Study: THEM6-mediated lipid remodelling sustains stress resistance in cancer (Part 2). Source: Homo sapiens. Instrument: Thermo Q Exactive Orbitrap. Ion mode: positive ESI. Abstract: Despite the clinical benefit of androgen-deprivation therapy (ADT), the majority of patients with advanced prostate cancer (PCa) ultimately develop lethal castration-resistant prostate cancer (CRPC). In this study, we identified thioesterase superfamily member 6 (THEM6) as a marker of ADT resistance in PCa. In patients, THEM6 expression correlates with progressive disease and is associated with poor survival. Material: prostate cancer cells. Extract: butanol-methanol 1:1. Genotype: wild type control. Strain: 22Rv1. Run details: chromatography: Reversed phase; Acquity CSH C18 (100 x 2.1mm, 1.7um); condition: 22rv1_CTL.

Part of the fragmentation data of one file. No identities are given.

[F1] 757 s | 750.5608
55.9253 2
71.0016 2
88.1122 100
188.0953 2
239.1168 2

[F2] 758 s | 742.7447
59.0496 6
127.8935 7
142.9480 10
426.8255 12
465.9262 8
510.7653 51
528.7781 100
546.7897 54

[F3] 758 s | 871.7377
110.9073 8
130.1714 8
145.8998 8
184.0741 9
280.9034 9
320.0224 10
589.4794 13
855.0274 11
871.7358 100

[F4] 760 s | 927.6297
76.0060 3
184.0735 41
234.1389 4
374.9212 5
394.1899 5
445.4260 5
463.9097 4
731.5472 8
744.8830 5
927.6274 100

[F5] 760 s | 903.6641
184.0737 100
232.1004 84
380.9135 77
786.6124 84
831.6567 78

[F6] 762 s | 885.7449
197.0807 100
198.0847 28
199.0864 15
350.6660 13
453.3065 16
537.9746 16

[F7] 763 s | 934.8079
109.1012 22
111.1291 22
218.8879 21
236.2919 20
348.8746 21
601.5239 44
603.5284 100
772.4780 26

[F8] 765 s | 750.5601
63.9918 2
88.1122 100
213.1935 2
389.8395 2
554.4448 2
587.4011 2
626.9417 3

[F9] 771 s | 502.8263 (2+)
73.9681 2
76.8194 2
83.0561 2
88.1121 26
89.1150 2
91.0033 2
91.3673 5
101.9328 2
104.8463 2
104.9303 2
117.3971 2
138.6707 2
140.4916 2
149.5355 2
164.9305 28
181.6696 2
196.7041 2
242.1012 3
257.4362 2
266.8779 23
284.8890 59
306.8694 14
319.9703 2
368.8275 20
386.8368 100
404.8479 86
523.6931 2

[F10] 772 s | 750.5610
77.0184 2
88.1122 100
150.9649 2
225.0900 2
464.4516 2
546.9788 2

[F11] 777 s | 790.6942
131.0464 13
311.2573 20
519.4419 100
547.4673 22
560.4277 15
787.6504 17

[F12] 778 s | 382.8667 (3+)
142.9482 9
164.9302 63
244.8965 5
262.9068 17
266.8783 42
284.8890 100
346.8438 4
364.8547 5
382.8647 3

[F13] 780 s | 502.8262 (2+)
83.6503 2
88.1123 19
104.1569 2
110.1988 2
135.3705 2
136.9143 2
164.9297 29
196.8644 2
215.5655 2
262.9082 3
264.2664 2
266.8785 20
284.8888 64
306.8708 13
368.8260 24
382.8643 3
386.8374 100
404.8478 92
426.5783 2
462.2042 2
782.0054 2
923.1438 2

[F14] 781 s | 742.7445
58.9867 9
84.0527 9
93.1261 9
103.0748 9
106.8871 9
114.0981 9
163.0126 10
169.8749 10
282.3458 11
336.0495 12
426.8289 14
448.8113 12
492.1262 13
510.7645 49
519.1436 12
528.7770 100
546.7847 67
548.1358 13
734.7578 13

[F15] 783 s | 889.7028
221.0737 100
223.0901 24
577.1205 11
889.6932 14

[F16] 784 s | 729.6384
322.1755 5
577.0015 5
618.9446 5
677.1522 5
729.6379 100

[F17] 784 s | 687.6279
57.0337 5
59.0495 5
72.0353 5
92.9071 5
142.9142 5
335.8006 5
489.5422 6
586.4791 6
656.8925 5
687.6276 100

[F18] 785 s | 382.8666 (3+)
142.9482 10
164.9302 75
244.8962 6
262.9067 19
266.8784 48
284.8889 100
346.8464 5
364.8540 5
382.8665 3

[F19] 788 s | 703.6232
66.9934 4
82.0152 4
184.1910 5
207.0995 6
347.0523 5
385.3669 5
544.0449 5
703.6212 100

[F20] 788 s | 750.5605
77.8964 2
80.9894 2
88.1122 100
90.9288 2
114.9990 2
143.8460 2
308.9268 2
471.8317 2
557.2180 2

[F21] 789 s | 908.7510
117.0328 59
197.0808 100
342.7991 69
531.1060 65
665.9357 92
831.3682 67

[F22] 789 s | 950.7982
88.0760 3
88.1121 100
90.9752 3
104.8551 3
128.9540 3
275.9689 3
306.1999 3
319.6565 3
422.7117 3
770.6632 3

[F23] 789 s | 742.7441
125.8946 18
198.7978 15
236.0541 15
396.8999 20
510.7679 59
528.7772 96
546.7869 100
580.1630 17
591.4771 22

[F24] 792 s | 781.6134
59.0608 20
61.0274 8
62.9069 10
197.0811 100
403.7478 11
725.2166 12

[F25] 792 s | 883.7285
81.0703 37
96.0891 42
137.1806 42
181.2132 56
197.0813 96
198.0845 100
612.4128 53

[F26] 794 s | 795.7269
55.9604 63
74.0605 67
80.0227 63
93.8744 76
132.1385 81
270.0876 81
411.1272 100
416.0215 95
523.4669 91
663.3966 95

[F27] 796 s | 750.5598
66.0198 2
88.1122 100
141.1517 2
278.0319 2
285.2642 3
307.3794 2
518.5355 3
561.0156 3
592.8596 3

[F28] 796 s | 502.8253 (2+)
75.4473 3
88.1121 53
91.6355 3
164.9294 20
194.7433 3
266.8788 14
275.0793 3
284.8888 52
306.8705 7
350.5461 4
368.8270 26
386.8375 100
404.8474 72
473.2500 4
486.3651 3
588.4198 3
850.5329 4
966.4632 3

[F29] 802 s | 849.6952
74.0968 18
434.4905 15
443.8830 17
445.2119 16
849.6896 100

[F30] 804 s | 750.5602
60.0251 2
63.9133 2
87.9367 3
88.1122 100
162.1276 2
193.8778 2
256.0327 2
257.1798 3
277.7351 2

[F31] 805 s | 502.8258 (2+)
88.1122 25
160.6440 2
164.9299 25
184.2375 2
189.3755 2
243.2767 2
262.9069 2
266.8775 15
284.8890 57
306.8706 10
368.8273 22
382.8639 2
386.8372 100
404.8476 78
763.2689 2

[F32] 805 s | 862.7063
88.1122 100
92.0750 6
173.9158 7
196.0969 91
236.1284 12
411.0224 8
550.7593 9
849.1467 9
862.6987 25

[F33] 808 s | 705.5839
62.3502 1
79.1196 1
90.7034 1
116.7773 1
149.3174 1
167.7191 1
197.2432 1
547.3690 1
705.5824 100

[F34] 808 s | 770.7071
62.9063 1
88.1122 100
110.0119 2
170.8744 2
229.0861 2
368.0909 2
571.0533 2

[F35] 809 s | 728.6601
59.0496 100
191.0746 80
329.3704 91
441.5116 84
537.4152 86

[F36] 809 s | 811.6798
71.8875 10
135.0906 11
185.2218 9
249.8105 10
529.1595 11
579.7587 10
786.5069 11
811.6816 100

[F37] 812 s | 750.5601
52.9326 2
56.7686 2
57.7602 2
71.3960 2
75.5273 2
76.4879 2
88.1122 100
132.2869 2

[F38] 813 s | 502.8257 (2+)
74.6392 2
78.8472 2
79.6892 2
88.1123 28
91.3749 7
164.9296 25
209.9283 2
266.8771 23
284.8891 62
292.7731 2
306.8700 14
339.0896 3
368.8276 25
382.8642 3
386.8370 100
403.1685 3
404.8477 73

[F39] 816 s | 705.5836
55.0356 6
436.8477 8
538.4335 7
544.7803 6
705.5817 100

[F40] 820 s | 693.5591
55.0348 8
65.9898 7
87.9309 8
97.9497 10
122.1321 10
325.2136 59
579.3903 11
583.9115 12
693.5542 100
